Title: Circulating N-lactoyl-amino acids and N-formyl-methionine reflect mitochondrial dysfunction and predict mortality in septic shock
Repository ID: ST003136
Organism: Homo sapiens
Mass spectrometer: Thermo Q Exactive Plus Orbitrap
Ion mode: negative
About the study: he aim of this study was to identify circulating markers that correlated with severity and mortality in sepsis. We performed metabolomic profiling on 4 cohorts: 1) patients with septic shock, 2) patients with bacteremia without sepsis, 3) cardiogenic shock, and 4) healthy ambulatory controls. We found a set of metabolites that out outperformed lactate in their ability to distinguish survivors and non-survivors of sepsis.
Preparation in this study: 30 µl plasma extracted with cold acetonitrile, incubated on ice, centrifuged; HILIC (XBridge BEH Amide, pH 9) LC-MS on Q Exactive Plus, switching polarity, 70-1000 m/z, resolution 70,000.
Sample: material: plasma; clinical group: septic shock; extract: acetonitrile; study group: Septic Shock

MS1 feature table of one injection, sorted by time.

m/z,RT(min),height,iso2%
219.014,6.82,8.6e4,-
391.046,6.82,7.6e4,-
146.025,6.82,6.9e4,-
191.002,6.82,6.1e4,-
143.035,6.82,5.2e4,-
92.975,6.82,4.0e4,-
665.085,6.84,1.8e5,-
115.004,6.84,1.2e5,-
112.052,6.84,1.2e5,-
154.998,6.84,1.1e5,-
235.046,6.84,1.1e5,-
337.040,6.84,9.8e4,-
250.986,6.84,9.4e4,-
703.033,6.84,8.9e4,-
217.016,6.84,7.7e4,-
92.035,6.86,7.6e5,-
78.959,6.86,5.4e5,-
294.993,6.86,4.9e5,-
389.061,6.86,4.4e5,-
85.030,6.86,3.6e5,-
305.063,6.86,3.2e5,-
272.071,6.86,2.7e5,-
636.085,6.86,1.6e5,-
293.997,6.86,1.4e5,-
627.138,6.86,1.2e5,-
221.067,6.86,8.9e4,-
158.993,6.86,5.6e4,-
192.469,6.86,4.6e4,-
224.073,6.88,1.4e5,-
280.043,6.88,7.0e4,-
261.073,6.88,6.4e4,-
118.942,6.88,6.1e4,-
87.009,6.90,5.8e5,-
85.004,6.90,4.2e5,-
190.930,6.90,1.2e5,-
649.120,6.90,5.6e4,-
181.045,6.90,5.6e4,-
281.249,6.90,4.0e4,-
111.012,6.90,3.0e4,-
919.228,6.90,2.9e4,-
92.035,6.92,7.2e5,-
147.030,6.92,4.5e5,-
344.004,6.92,2.5e5,-
191.108,6.92,1.8e5,-
392.131,6.92,1.5e5,-
191.049,6.92,8.6e4,-
84.029,6.92,5.1e4,-
106.059,6.92,4.8e4,-
160.911,6.92,3.6e4,-
979.155,6.92,2.7e4,-
116.025,6.92,2.7e4,-
335.047,6.93,4.4e5,-
687.067,6.93,7.1e4,-
122.022,6.93,7.1e4,-
351.021,6.93,7.0e4,-
731.031,6.93,3.1e4,-
123.048,6.93,2.9e4,-
191.011,6.95,6.0e5,-
190.933,6.95,1.3e5,-
247.057,6.95,6.3e4,-
189.588,6.95,5.6e4,-
192.467,6.95,5.6e4,-
449.188,6.95,3.2e4,-
76.032,6.95,3.1e4,-
84.009,6.95,2.9e4,-
230.078,6.95,2.7e4,-
124.002,6.97,2.5e5,-
196.976,6.97,2.1e5,-
100.986,6.97,2.0e5,-
515.018,6.97,4.6e4,-
763.060,6.97,4.4e4,-
138.037,6.97,2.9e4,-
503.162,6.97,2.8e4,-
229.046,6.97,2.7e4,-
267.091,6.97,2.6e4,-
99.007,6.99,7.3e5,-
88.988,6.99,2.4e5,-
433.014,6.99,2.3e5,-
80.012,6.99,3.6e4,-
590.007,6.99,3.1e4,-
357.029,7.01,1.9e5,-
448.989,7.01,1.5e5,-
115.004,7.01,1.2e5,-
191.106,7.01,8.2e4,-
439.032,7.01,7.2e4,-
190.992,7.01,5.9e4,-
336.051,7.01,5.4e4,-
346.089,7.01,5.0e4,-
658.068,7.01,4.7e4,-
725.015,7.01,4.6e4,-
435.137,7.01,3.9e4,-
473.007,7.01,3.9e4,-
680.049,7.01,3.5e4,-
709.049,7.01,3.5e4,-
253.032,7.03,1.4e5,-
74.025,7.03,9.6e4,-
143.108,7.03,6.7e4,-
199.170,7.03,5.8e4,-
114.980,7.03,5.5e4,-
741.079,7.03,5.3e4,-
158.989,7.03,5.3e4,-
191.056,7.03,5.0e4,-
725.113,7.03,3.3e4,-
568.948,7.03,2.9e4,-
779.029,7.03,2.8e4,-
111.013,7.03,2.6e4,-
92.035,7.05,8.4e5,-
341.999,7.05,6.9e5,-
94.981,7.05,3.7e5,-
411.043,7.05,1.7e5,-
373.003,7.05,6.1e4,-
307.151,7.05,4.7e4,-
313.172,7.05,4.3e4,-
747.096,7.05,3.0e4,-
105.019,7.05,2.6e4,-
260.998,7.07,2.8e5,-
166.015,7.07,8.7e4,-
358.975,7.07,5.2e4,-
300.004,7.07,4.5e4,-
575.071,7.07,4.0e4,-
553.089,7.07,3.9e4,-
591.038,7.07,3.7e4,-
162.049,7.07,3.2e4,-
140.012,7.07,2.7e4,-
120.012,7.09,2.5e5,-
165.019,7.09,1.4e5,-
209.030,7.09,1.2e5,-
300.991,7.09,6.9e4,-
151.984,7.09,6.4e4,-
470.970,7.09,6.2e4,-
262.995,7.09,3.6e4,-
382.994,7.09,3.5e4,-
276.972,7.09,3.3e4,-
434.018,7.09,3.1e4,-
320.062,7.11,5.9e5,-
91.030,7.11,2.5e5,-
302.052,7.11,2.1e5,-
191.109,7.11,1.4e5,-
343.973,7.11,7.9e4,-
134.018,7.11,6.6e4,-
103.004,7.11,6.4e4,-
191.051,7.11,5.1e4,-
190.934,7.11,4.9e4,-
476.989,7.11,4.6e4,-
240.015,7.11,3.8e4,-
74.007,7.11,3.0e4,-
78.959,7.13,7.8e5,-
349.089,7.13,1.6e5,-
137.036,7.13,9.6e4,-
122.025,7.13,8.7e4,-
343.978,7.13,5.6e4,-
336.993,7.13,5.0e4,-
120.057,7.13,4.7e4,-
241.021,7.13,3.1e4,-
137.996,7.15,2.8e4,-
722.708,7.18,9.3e4,-
455.007,7.18,8.9e4,-
283.264,7.18,7.2e4,-
126.905,7.18,6.4e4,-
221.061,7.18,5.4e4,-
202.120,7.18,4.0e4,-
158.912,7.18,2.7e4,-
240.001,7.20,2.9e4,-
233.155,7.20,2.7e4,-
87.009,7.22,3.4e5,-
73.030,7.24,5.1e5,-
368.059,7.24,8.7e4,-
144.975,7.24,4.6e4,-
200.945,7.26,4.8e4,-
380.958,7.26,3.9e4,-
493.179,7.26,3.5e4,-
92.035,7.28,7.2e5,-
296.038,7.28,2.0e5,-
146.046,7.28,1.0e5,-
174.041,7.28,7.9e4,-
465.991,7.28,3.0e4,-
141.023,7.30,3.5e4,-
270.943,7.34,4.2e4,-
425.081,7.34,3.9e4,-
302.147,7.34,2.7e4,-
252.068,7.36,5.3e4,-
213.001,7.36,4.8e4,-
246.981,7.41,2.2e5,-
328.984,7.41,7.8e4,-
216.919,7.41,3.5e4,-
273.891,7.41,3.4e4,-
220.887,7.41,3.2e4,-
262.955,7.43,8.9e4,-
286.974,7.43,7.4e4,-
274.141,7.43,6.3e4,-
344.959,7.43,4.3e4,-
302.948,7.43,4.2e4,-
295.005,7.43,3.4e4,-
304.939,7.43,3.0e4,-
182.988,7.45,4.6e4,-
240.947,7.45,2.8e4,-
100.986,7.47,2.2e5,-
204.971,7.47,1.5e5,-
552.982,7.47,2.7e4,-
433.026,7.49,6.9e4,-
